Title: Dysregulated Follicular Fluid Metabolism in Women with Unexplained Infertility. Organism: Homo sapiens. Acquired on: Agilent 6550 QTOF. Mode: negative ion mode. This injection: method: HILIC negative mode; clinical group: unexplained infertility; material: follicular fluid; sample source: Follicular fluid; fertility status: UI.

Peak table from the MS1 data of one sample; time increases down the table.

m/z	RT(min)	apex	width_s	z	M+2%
557.3215	12.48	8.1e2	13	-	-
166.9931	12.48	6.4e2	7	-	-
222.9993	12.50	6.2e2	6	-	-
243.0064	12.50	5.3e2	5	-	-
101.0240	12.51	5.7e2	29	-	-
314.9054	12.51	4.7e2	5	-	-
334.9941	12.53	4.6e2	7	-	-
265.1475	12.61	6.7e2	14	-	-
282.9828	12.61	6.4e2	9	-	-
216.9868	12.61	6.0e2	9	-	-
282.9970	12.61	4.1e2	6	-	-
140.9756	12.61	3.8e2	12	-	-
645.2416	12.63	3.0e2	11	-	-
199.0044	12.65	3.3e2	6	-	-
350.9959	12.66	2.9e2	9	-	-
314.9083	12.68	2.9e2	7	-	-
312.9076	12.75	5.3e2	16	-	-
197.9570	12.78	9.2e2	35	-	-
247.0360	12.78	5.1e2	12	-	-
128.0348	12.81	3.6e2	7	-	-
264.9869	12.83	4.7e2	16	-	-
383.1511	12.86	4.7e2	19	-	-
162.0196	12.86	3.6e2	16	-	-
198.9996	12.88	2.8e2	10	-	-
175.9486	12.90	3.2e2	10	-	-
200.9502	12.91	6.9e2	40	-	-
247.0402	12.91	5.9e2	10	-	-
204.9901	12.91	4.2e2	10	-	-
199.9539	12.93	5.4e2	62	-	-
267.0720	12.93	5.3e2	14	-	-
330.9157	12.93	2.7e2	4	-	-
136.8634	12.96	4.1e2	9	-	-
480.3114	12.96	2.9e2	10	-	-
259.9200	12.98	4.9e2	34	-	-
252.9427	12.98	4.4e2	8	-	-
128.0347	13.00	3.9e2	10	-	-
213.0014	13.00	3.8e2	6	-	-
175.0431	13.01	5.1e2	17	-	-
236.9151	13.03	3.0e2	6	-	-
178.9935	13.05	4.5e2	6	-	-
239.0901	13.05	4.4e2	8	-	-
247.0361	13.05	3.9e2	6	-	-
109.0285	13.06	9.6e2	52	-	-
159.0295	13.06	3.7e2	9	-	-
385.1669	13.08	5.4e2	17	-	-
249.0388	13.08	4.0e2	11	-	-
116.9276	13.10	5.4e2	34	-	-
176.9466	13.10	5.0e2	9	-	-
314.9043	13.10	4.6e2	6	-	-
134.8662	13.13	9.6e2	7	-	-
133.0145	13.13	3.8e2	12	-	-
312.9091	13.15	5.8e2	17	-	-
326.1874	13.16	3.7e2	8	-	-
354.1634	13.18	1.0e3	22	-	-
177.1285	13.20	2.9e2	13	-	-
125.0237	13.23	4.6e2	41	-	-
370.1769	13.25	6.4e2	27	-	-
218.9885	13.25	5.7e2	46	-	-
158.8465	13.25	3.9e2	7	-	-
236.9167	13.26	6.1e2	13	-	-
136.8642	13.26	4.9e2	5	-	-
264.9887	13.26	4.8e2	8	-	-
282.9818	13.26	2.9e2	12	-	-
257.9244	13.28	5.6e2	23	-	-
194.9870	13.28	4.3e2	8	-	-
199.8041	13.28	3.5e2	9	-	-
259.9214	13.30	5.2e2	16	-	-
447.0572	13.30	4.4e2	16	-	-
113.0236	13.30	2.8e2	7	-	-
126.0193	13.31	6.3e2	26	-	-
560.3325	13.31	4.4e2	47	-	-
385.1699	13.33	5.6e2	11	-	-
215.0061	13.33	3.8e2	7	-	-
508.3410	13.35	6.5e2	73	-	-
154.9221	13.36	4.6e2	9	-	-
158.9881	13.36	4.2e2	6	-	-
559.3368	13.40	4.8e2	39	-	-
234.9187	13.43	9.6e2	11	-	-
314.9029	13.43	3.9e2	10	-	-
247.0400	13.45	8.0e2	31	-	-
156.9404	13.45	7.6e2	42	-	-
170.9876	13.45	4.4e2	29	-	-
176.9475	13.46	7.0e2	28	-	-
118.0300	13.51	4.7e2	15	-	-
199.9492	13.51	3.4e2	10	-	-
200.9496	13.55	6.2e2	30	-	-
210.9747	13.56	3.5e2	8	-	-
156.9384	13.58	8.1e2	22	-	-
212.9705	13.58	5.9e2	20	-	-
302.9304	13.58	5.1e2	7	-	-
170.8335	13.61	4.8e2	16	-	-
133.0143	13.63	3.2e2	6	-	-
367.1594	13.65	7.7e2	11	-	-
300.9925	13.65	4.3e2	8	-	-
339.1998	13.66	4.1e2	14	-	-
247.0006	13.71	5.1e2	15	-	-
215.0032	13.71	4.8e2	7	-	-
158.8462	13.71	3.9e2	8	-	-
336.8972	13.73	3.3e2	12	-	-
236.9183	13.75	5.1e2	16	-	-
